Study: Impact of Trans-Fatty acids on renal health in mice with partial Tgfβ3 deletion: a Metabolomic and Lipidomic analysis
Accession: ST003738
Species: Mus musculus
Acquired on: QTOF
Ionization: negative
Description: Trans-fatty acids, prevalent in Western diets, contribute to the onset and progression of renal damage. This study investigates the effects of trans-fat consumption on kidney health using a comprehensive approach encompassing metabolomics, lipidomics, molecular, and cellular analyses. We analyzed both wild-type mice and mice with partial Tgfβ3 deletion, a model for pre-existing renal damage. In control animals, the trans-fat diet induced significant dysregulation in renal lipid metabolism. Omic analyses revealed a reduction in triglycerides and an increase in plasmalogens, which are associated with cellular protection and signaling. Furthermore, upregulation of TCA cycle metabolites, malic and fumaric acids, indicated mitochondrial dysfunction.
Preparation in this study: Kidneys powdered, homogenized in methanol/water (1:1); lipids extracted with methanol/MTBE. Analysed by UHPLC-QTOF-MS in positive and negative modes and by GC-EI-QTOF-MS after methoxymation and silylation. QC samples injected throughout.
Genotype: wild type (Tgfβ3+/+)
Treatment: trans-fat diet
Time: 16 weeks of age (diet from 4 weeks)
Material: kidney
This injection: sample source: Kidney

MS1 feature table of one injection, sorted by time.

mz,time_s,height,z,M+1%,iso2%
849.498,871,1.1e3,-,-,-
978.440,872,2.5e3,1,51,52
977.435,872,2.3e3,-,-,-
303.233,872,2.1e3,-,-,-
951.461,872,2.0e3,-,-,-
822.482,872,9.2e2,-,-,-
894.480,873,3.6e3,-,-,-
953.443,873,1.6e3,-,-,-
74.991,873,1.1e3,-,-,-
915.451,873,9.7e2,-,-,-
1005.521,874,1.5e3,-,-,-
923.496,874,1.3e3,-,-,-
872.499,874,1.1e3,1,60,-
1046.428,874,1.1e3,1,65,-
893.552,875,2.4e3,-,-,-
908.446,875,1.3e3,-,-,-
734.500,875,1.1e3,-,-,-
907.444,875,1.0e3,-,-,-
900.424,875,9.9e2,1,65,-
897.565,876,4.0e3,1,40,-
968.485,876,2.4e3,1,61,-
980.937,877,2.9e3,1,29,-
1045.935,877,2.4e3,-,-,-
842.548,877,1.6e3,-,-,-
859.560,877,1.3e3,-,-,-
1014.040,877,1.0e3,-,-,-
991.036,878,2.3e3,2,161,-
964.542,878,1.6e3,-,-,-
989.549,878,1.4e3,1,45,-
785.515,879,3.0e3,1,36,-
846.435,879,2.2e3,1,84,-
1029.521,879,1.5e3,1,72,-
954.443,879,1.1e3,-,-,-
902.579,879,1.0e3,-,-,-
946.492,879,9.8e2,1,54,-
882.488,880,2.1e3,-,-,-
892.445,881,2.4e3,-,-,-
891.436,881,1.9e3,-,-,-
858.524,881,1.5e3,-,-,-
992.539,881,9.6e2,-,-,-
958.522,881,9.4e2,-,-,-
856.585,882,1.3e3,-,-,-
877.484,882,1.1e3,-,-,-
817.507,882,1.1e3,-,-,-
937.535,882,9.6e2,-,-,-
820.527,882,9.5e2,-,-,-
988.547,883,2.2e3,-,-,-
977.531,883,1.8e3,1,73,-
965.542,883,9.1e2,-,-,-
816.572,884,2.7e3,1,52,-
880.533,884,1.2e3,-,-,-
893.452,884,1.1e3,-,-,-
241.058,885,1.6e3,-,-,-
929.535,885,1.2e3,1,68,-
1001.516,886,9.6e2,-,-,-
840.582,888,3.1e3,1,49,-
759.562,888,1.4e3,-,-,-
1014.533,889,1.6e3,-,-,-
1031.479,889,9.2e2,-,-,-
796.530,890,2.3e3,-,-,-
844.531,890,9.5e2,-,-,-
987.495,891,1.0e3,-,-,-
853.468,891,9.8e2,-,-,-
858.493,892,3.0e3,1,48,-
1016.504,892,1.7e3,1,59,-
852.481,892,1.1e3,-,-,-
868.441,893,3.0e3,1,47,35
867.436,893,2.5e3,-,-,-
1030.474,893,1.5e3,-,-,-
984.488,894,1.9e3,-,-,-
984.509,895,1.6e3,-,-,-
1021.521,896,2.6e3,1,51,38
983.525,896,2.0e3,-,-,-
1015.518,896,1.4e3,-,-,-
985.474,897,2.9e3,1,54,-
1013.529,897,2.6e3,-,-,-
991.518,897,9.2e2,-,-,-
967.538,898,1.6e3,-,-,-
806.986,898,9.9e2,-,-,-
972.554,899,4.1e3,1,51,-
1053.462,899,1.2e3,1,54,-
1052.462,899,1.1e3,-,-,-
1050.502,900,1.1e3,-,-,-
982.519,902,3.3e3,-,-,-
1002.515,902,1.3e3,-,-,-
1018.497,902,1.1e3,-,-,-
224.965,902,1.1e3,-,-,-
90.998,902,1.1e3,-,-,-
745.557,903,3.1e3,-,-,-
950.506,903,2.0e3,1,70,84
882.606,903,1.8e3,-,-,-
1040.538,903,1.1e3,1,80,-
270.970,903,9.8e2,-,-,-
981.523,904,2.8e3,-,-,-
976.131,904,2.7e3,1,80,-
701.530,904,1.4e3,-,-,-
860.641,904,1.2e3,-,-,-
824.579,904,1.2e3,-,-,-
950.556,904,9.8e2,-,-,-
935.533,904,9.4e2,-,-,-
966.537,905,1.8e3,-,-,-
989.528,905,9.7e2,-,-,-
923.628,906,4.1e3,1,60,-
940.549,906,4.0e3,1,55,-
821.557,906,1.7e3,-,-,-
769.537,906,1.4e3,-,-,-
948.572,906,1.2e3,1,61,-
816.615,907,1.5e3,1,66,-
1009.541,907,1.3e3,1,71,-
979.129,908,1.1e3,-,-,-
884.591,909,1.4e3,-,-,-
834.568,910,3.8e3,-,-,-
313.078,910,2.1e3,-,-,-
125.873,910,1.2e3,-,-,-
942.550,910,1.0e3,-,-,-
829.095,911,1.1e3,-,-,-
135.902,911,9.8e2,-,-,-
794.549,912,2.6e3,-,-,-
978.130,912,1.9e3,-,-,-
934.522,912,1.9e3,-,-,-
970.478,912,1.1e3,-,-,-
888.937,912,1.0e3,-,-,-
1004.688,912,9.9e2,-,-,-
976.495,913,1.7e3,1,67,-
694.477,913,1.4e3,-,-,-
821.636,913,1.1e3,-,-,-
873.457,913,9.4e2,-,-,-
988.541,913,9.3e2,-,-,-
692.478,914,1.6e3,-,-,-
1140.761,914,1.5e3,1,80,-
678.528,914,1.3e3,-,-,-
327.233,914,1.0e3,-,-,-
986.453,915,1.8e3,1,53,51
928.565,915,1.8e3,1,57,-
906.508,915,1.6e3,-,-,-
709.461,916,2.1e3,1,44,-
1004.046,916,1.8e3,2,132,-
948.560,916,1.3e3,1,57,-
93.909,916,1.2e3,-,-,-
872.454,917,1.5e3,-,-,-
903.482,918,1.8e3,1,52,-
882.506,918,1.3e3,-,-,-
884.504,919,3.9e3,-,-,-
910.504,919,1.9e3,-,-,-
857.516,919,1.8e3,-,-,-
1005.050,919,1.3e3,-,-,-
226.027,919,1.1e3,-,-,-
907.508,919,9.6e2,-,-,-
818.526,920,2.4e3,-,-,-
819.621,920,1.2e3,-,-,-
959.462,920,9.3e2,1,92,101
127.870,920,9.1e2,-,-,-
1150.745,921,1.1e3,-,-,-
922.465,921,9.5e2,-,-,-
870.531,922,1.6e3,-,-,-
984.519,922,9.3e2,-,-,-
926.510,923,2.4e3,1,63,-
674.512,923,2.3e3,1,41,-
921.481,923,1.1e3,-,-,-
925.493,923,9.4e2,-,-,-
936.470,924,2.6e3,1,56,40
1008.535,924,1.5e3,-,-,-
1004.455,924,1.1e3,-,-,-
893.452,925,3.3e3,-,-,-
998.564,925,1.4e3,1,71,-
447.064,925,9.8e2,-,-,-
935.467,926,2.7e3,-,-,-
962.452,926,1.5e3,1,54,-
946.485,926,9.1e2,1,70,-
946.577,927,3.9e3,1,56,27
955.455,927,2.4e3,1,61,38
1030.704,927,1.2e3,1,56,-
941.475,927,1.1e3,-,-,-
831.950,927,9.9e2,-,-,-
848.456,927,9.5e2,-,-,-
888.469,928,1.9e3,-,-,-
1014.557,928,1.5e3,1,52,-
950.945,928,9.9e2,-,-,-
789.534,928,9.5e2,-,-,-
890.466,929,1.0e3,-,-,-
866.597,930,1.0e3,-,-,-
910.457,931,2.3e3,-,-,-
874.514,931,9.1e2,-,-,-
887.466,932,1.6e3,-,-,-
951.460,932,9.5e2,-,-,-
110.978,932,9.5e2,-,-,-
269.131,933,1.8e3,-,-,-
878.514,933,1.6e3,-,-,-
297.047,934,2.0e3,-,-,-
865.514,934,1.3e3,-,-,-
1534.087,934,1.1e3,1,83,59
474.287,934,9.8e2,-,-,-
915.472,935,1.6e3,-,-,-
896.496,936,4.1e3,1,90,44
953.471,936,3.7e3,1,66,-
303.233,936,2.6e3,1,25,-
904.518,936,1.8e3,-,-,-
880.519,936,1.6e3,1,78,-
824.499,936,1.1e3,-,-,-
916.467,937,2.2e3,-,-,-
851.515,937,1.9e3,1,52,-
797.533,938,2.0e3,1,67,-
864.512,939,3.0e3,-,-,-
925.508,939,1.0e3,-,-,-
771.568,940,1.3e3,-,-,-
283.264,940,1.2e3,-,-,-
882.557,940,1.1e3,-,-,-
988.693,941,2.5e3,1,61,28
890.569,941,1.7e3,-,-,-
943.487,941,1.5e3,-,-,-
955.546,941,1.5e3,-,-,-
971.506,941,1.3e3,-,-,-
1025.451,941,1.0e3,-,-,-
914.470,942,3.6e3,-,-,-
980.454,942,3.0e3,1,49,42
902.441,942,1.2e3,-,-,-
964.483,943,1.7e3,-,-,-
915.539,943,1.0e3,1,77,-
736.528,944,3.0e3,1,49,-
902.598,944,1.3e3,1,59,-
956.548,944,9.9e2,-,-,-
827.629,945,3.3e3,-,-,-
979.450,945,2.6e3,-,-,-
225.007,946,1.2e3,-,-,-
948.507,946,1.0e3,-,-,-
795.570,947,1.8e3,-,-,-
991.566,947,1.6e3,-,-,-
1031.535,947,1.6e3,-,-,-
373.045,947,1.6e3,-,-,-
976.520,947,1.0e3,-,-,-
473.284,948,2.2e3,-,-,-
828.628,948,1.9e3,-,-,-
1048.442,948,1.2e3,1,53,-
965.486,948,1.2e3,-,-,-
970.500,949,2.3e3,-,-,-
914.536,949,2.1e3,-,-,-
1007.538,949,1.5e3,-,-,-
1000.518,949,1.3e3,-,-,-
1002.526,949,1.0e3,-,-,-
833.598,950,3.9e3,-,-,-
901.504,950,1.7e3,-,-,-
820.565,950,1.4e3,-,-,-
1023.441,950,1.2e3,-,-,-
845.562,950,9.8e2,-,-,-
815.600,951,3.1e3,-,-,-
1028.533,951,9.8e2,-,-,-
1014.708,953,3.9e3,-,-,-
895.568,953,1.3e3,-,-,-
735.475,954,2.3e3,1,44,-
718.494,954,1.3e3,1,54,76
847.653,954,1.1e3,-,-,-
1016.714,954,9.5e2,-,-,-
150.010,955,1.2e3,-,-,-
721.497,955,9.3e2,-,-,-
985.541,955,9.1e2,-,-,-
704.551,956,1.8e3,-,-,-
819.592,956,1.4e3,-,-,-
896.565,956,1.2e3,-,-,-
1032.536,956,1.2e3,-,-,-
846.457,956,1.2e3,-,-,-
900.502,957,3.3e3,-,-,-
1015.711,957,2.1e3,-,-,-
896.608,957,1.1e3,-,-,-
1015.547,958,1.2e3,-,-,-
818.587,959,2.7e3,-,-,-
990.564,959,2.6e3,-,-,-
966.562,959,2.3e3,-,-,-
975.569,959,1.2e3,-,-,-
851.578,959,9.4e2,-,-,-
968.485,960,1.3e3,-,-,-
903.113,961,1.6e3,-,-,-
762.562,961,1.5e3,-,-,-
928.536,961,1.0e3,-,-,-
718.538,962,2.2e3,1,49,-
960.544,962,9.3e2,-,-,-
940.541,963,1.0e3,-,-,-
1032.522,963,9.3e2,-,-,-
902.112,964,2.1e3,-,-,-
105.014,964,1.9e3,-,-,-
896.572,964,1.2e3,-,-,-
869.564,964,1.0e3,-,-,-
656.583,964,9.7e2,-,-,-
974.568,965,2.0e3,-,-,-
967.556,965,1.8e3,-,-,-
847.569,965,9.1e2,-,-,-
904.112,966,1.4e3,-,-,-
984.538,966,1.4e3,-,-,-
930.643,967,1.1e3,-,-,-
90.905,967,1.0e3,-,-,-
134.988,969,3.0e3,-,-,-
1028.056,970,1.9e3,2,120,-
225.007,970,1.2e3,-,-,-
771.559,970,1.1e3,-,-,-
871.609,971,3.6e3,1,59,-
853.642,971,3.4e3,-,-,-
1005.052,972,4.1e3,2,115,-
1042.670,972,2.5e3,1,58,-
920.554,972,1.2e3,1,50,-
743.604,972,1.1e3,-,-,-
963.143,972,1.0e3,-,-,-
753.474,973,4.2e3,-,-,-
727.474,974,2.8e3,1,46,-
978.130,974,2.7e3,-,-,-
768.447,974,1.4e3,1,54,-
758.417,974,1.0e3,-,-,-
725.479,974,9.8e2,-,-,-
777.474,975,1.5e3,1,70,-
806.426,975,1.4e3,-,-,-
799.548,975,1.1e3,-,-,-
772.398,976,3.6e3,1,46,43
754.477,976,1.9e3,-,-,-
796.397,976,1.5e3,-,-,-
739.497,976,1.2e3,-,-,-
782.426,977,3.0e3,1,46,-
875.580,977,2.0e3,-,-,-
165.938,977,1.5e3,-,-,-
942.560,977,1.3e3,-,-,-
787.588,977,1.2e3,-,-,-
1106.756,977,1.0e3,-,-,-
763.372,977,9.2e2,-,-,-
1152.761,978,3.1e3,1,60,31
270.971,978,1.2e3,-,-,-
762.549,978,1.2e3,-,-,-
96.939,979,9.6e2,-,-,-
826.640,980,3.2e3,-,-,-
936.529,980,1.7e3,1,68,-
972.492,980,1.3e3,-,-,-
874.576,981,3.6e3,-,-,-
890.593,981,2.3e3,1,52,29
762.370,981,1.6e3,-,-,-
888.674,981,1.2e3,-,-,-
1004.522,981,9.2e2,-,-,-
913.578,982,4.0e3,1,62,26
911.539,982,2.8e3,-,-,-
978.510,982,2.3e3,1,64,-
988.462,982,1.7e3,1,54,-
110.982,982,1.4e3,-,-,-
764.368,982,1.2e3,-,-,-
908.516,982,1.0e3,-,-,-
1056.450,982,9.7e2,-,-,-
920.472,983,4.0e3,1,50,-
919.467,983,3.8e3,-,-,-
987.459,983,1.5e3,-,-,-
850.561,983,1.4e3,-,-,-
1046.497,983,1.0e3,-,-,-
994.559,983,9.6e2,1,92,-
992.568,984,1.2e3,-,-,-
937.503,984,1.1e3,-,-,-
796.566,984,1.0e3,-,-,-
888.937,984,1.0e3,-,-,-
990.473,984,9.9e2,-,-,-
236.952,984,9.4e2,-,-,-
859.589,985,4.2e3,-,-,-
904.505,985,1.8e3,1,74,43
926.571,986,2.7e3,1,61,-
874.474,986,9.7e2,-,-,-
1175.775,987,3.5e3,1,81,41
924.591,987,3.3e3,1,52,-
928.527,987,1.6e3,-,-,-
814.549,987,1.5e3,-,-,-
1002.709,987,1.1e3,-,-,-
904.568,987,1.0e3,-,-,-
581.966,987,9.3e2,-,-,-
762.536,988,1.9e3,-,-,-
956.512,989,1.2e3,-,-,-
352.857,990,1.6e3,-,-,-
977.523,990,9.6e2,-,-,-
161.894,990,9.2e2,-,-,-
946.588,991,3.5e3,-,-,-
761.491,991,2.2e3,-,-,-
795.550,991,2.1e3,-,-,-
888.604,991,1.8e3,-,-,-
965.469,991,1.1e3,1,95,-
763.542,991,1.0e3,-,-,-
1032.450,991,1.0e3,1,77,-
999.503,991,9.9e2,-,-,-
914.650,991,9.6e2,-,-,-
800.660,991,9.3e2,-,-,-
679.563,992,1.2e3,-,-,-
751.468,992,1.1e3,-,-,-
932.516,992,1.1e3,1,83,62
913.517,992,1.0e3,-,-,-
1178.779,992,9.5e2,-,-,-
895.468,993,3.7e3,-,-,-
730.572,993,2.5e3,1,49,-
880.511,993,2.0e3,-,-,-
1014.571,993,9.4e2,-,-,-
181.926,993,9.1e2,-,-,-
852.655,994,1.8e3,-,-,-
862.526,994,1.6e3,-,-,-
937.478,994,1.4e3,-,-,-
859.528,994,1.3e3,-,-,-
872.565,994,1.2e3,-,-,-
831.950,994,9.8e2,-,-,-
927.507,994,9.8e2,-,-,-
1022.497,994,9.2e2,-,-,-
948.592,995,3.0e3,1,58,-
954.509,995,2.3e3,1,61,-
947.591,995,2.1e3,-,-,-
964.463,995,2.1e3,-,-,-
